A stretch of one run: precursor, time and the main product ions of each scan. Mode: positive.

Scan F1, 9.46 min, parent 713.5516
W <10%: 439.377, 495.436, 413.263, 411.344, 467.412, 197.080
M 10-50%: 694.543, 478.390, 713.554
S >50%: 579.536

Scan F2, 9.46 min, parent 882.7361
W <10%: 439.378, 88.112, 495.444
M 10-50%: 882.733, 713.552, 712.646, 713.656, 694.541, 478.384
S >50%: 579.531

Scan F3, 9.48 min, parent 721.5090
W <10%: 699.577, 699.617, 699.689, 59.062, 470.326, 464.363
M 10-50%: 601.521, 579.535
S >50%: 699.499, 301.141

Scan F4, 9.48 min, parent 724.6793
W <10%: 699.587, 470.335, 451.223, 579.519
M 10-50%: 301.140, 601.516, 579.545
S >50%: 721.490, 699.493, 724.684

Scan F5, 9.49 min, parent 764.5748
W <10%: 325.313, 470.339
M 10-50%: 301.141, 579.532, 601.518, 724.522, 623.508
S >50%: 721.492, 724.683, 699.495

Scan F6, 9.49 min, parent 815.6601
M 10-50%: 764.664, 301.143, 623.504, 601.521, 764.510
S >50%: 721.493, 724.684, 764.579, 699.497, 579.535

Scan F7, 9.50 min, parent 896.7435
M 10-50%: 721.481, 815.699, 896.749, 724.681, 764.593, 699.497, 833.667, 579.535, 764.678
S >50%: 833.591

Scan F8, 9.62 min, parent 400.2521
M 10-50%: 151.028, 88.112, 393.211, 281.167, 167.034, 168.037, 280.164
S >50%: 393.293, 149.023, 150.027

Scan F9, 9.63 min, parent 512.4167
M 10-50%: 400.254, 400.307, 327.201, 149.024, 133.084, 150.024, 256.261, 283.261
S >50%: 393.290, 512.411

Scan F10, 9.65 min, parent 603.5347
W <10%: 167.032, 279.159
M 10-50%: 391.282, 603.538
S >50%: 149.023

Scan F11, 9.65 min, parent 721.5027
W <10%: 301.148, 167.032, 59.063
M 10-50%: 391.286, 279.159
S >50%: 603.534, 149.022

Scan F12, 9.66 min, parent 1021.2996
W <10%: 299.062
M 10-50%: 1021.300, 603.533, 184.073, 429.090, 391.286, 980.600
S >50%: 980.280, 734.573, 721.489

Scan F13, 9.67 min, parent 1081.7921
W <10%: 695.508
M 10-50%: 1040.767
S >50%: 1045.729

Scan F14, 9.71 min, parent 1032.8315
W <10%: 184.072, 595.472, 788.897, 940.591, 955.585, 940.877, 788.749
M 10-50%: 940.741, 788.617
S >50%: 1032.839

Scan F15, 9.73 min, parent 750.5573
M 10-50%: 750.558, 694.543
S >50%: 579.537

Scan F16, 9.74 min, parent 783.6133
W <10%: 491.345, 694.546, 271.048, 507.332
M 10-50%: 778.667, 743.626, 579.536, 750.562, 761.639
S >50%: 783.614

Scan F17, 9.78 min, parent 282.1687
W <10%: 208.092, 122.030
M 10-50%: 261.124, 149.023, 130.158, 207.091, 198.986
S >50%: 151.029, 152.029, 150.025

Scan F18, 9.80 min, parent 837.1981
W <10%: 439.383, 740.576, 532.746, 533.754
M 10-50%: 740.687, 652.542, 523.474, 467.408, 495.444
S >50%: 413.267

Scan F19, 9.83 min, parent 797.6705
M 10-50%: 521.456, 651.532, 792.555, 547.479, 549.486, 766.546, 519.440, 766.757
S >50%: 792.708, 797.660

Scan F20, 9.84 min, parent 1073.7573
W <10%: 743.465
M 10-50%: 803.548, 797.666, 792.709
S >50%: 413.267, 1073.762

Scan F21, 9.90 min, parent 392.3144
W <10%: 279.159, 168.038
M 10-50%: 150.027, 167.034
S >50%: 149.024

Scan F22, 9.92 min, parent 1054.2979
W <10%: 951.748
M 10-50%: 1054.294, 695.502
S >50%: 968.776, 623.506

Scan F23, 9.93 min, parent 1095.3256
W <10%: 355.073, 695.510, 503.113, 429.088
M 10-50%: 1095.325
S >50%: 968.774, 1054.301, 623.504

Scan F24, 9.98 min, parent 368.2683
W <10%: 279.097, 351.236, 101.061, 90.119
M 10-50%: 89.116, 368.267
S >50%: 366.262, 88.112

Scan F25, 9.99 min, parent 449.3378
W <10%: 368.261
M 10-50%: 449.340, 366.265
S >50%: 59.063

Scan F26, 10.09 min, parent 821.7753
M 10-50%: 549.490, 547.474, 524.476, 523.473, 575.506, 522.460
S >50%: 799.681, 550.491, 548.477, 576.508

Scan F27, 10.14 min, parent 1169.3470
W <10%: 429.089, 1128.875, 355.071, 891.254
M 10-50%: 1169.343
S >50%: 1128.318, 851.711

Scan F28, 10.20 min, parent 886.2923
W <10%: 563.506, 551.500
M 10-50%: 581.838, 537.490, 613.897, 535.474, 549.489, 808.583
S >50%: 886.302, 808.744

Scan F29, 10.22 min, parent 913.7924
W <10%: 553.512, 625.516, 624.510, 603.539
M 10-50%: 601.521, 599.505, 913.799, 881.761, 552.510
S >50%: 898.787

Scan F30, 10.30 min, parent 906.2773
W <10%: 577.519, 523.471, 860.670, 561.490, 563.507
M 10-50%: 822.754, 549.481, 860.771, 551.506
S >50%: 906.275

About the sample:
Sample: run type: pooled QC
Title: Metabolomics Workbench ST000682 - GNPS - Retinal tissue knockout to study efflux of cholesterol (AGCA1/G1 double KO - TY and LysM cre) - part II
Keywords: Metabolomics Workbench, ST000682, MS analysis
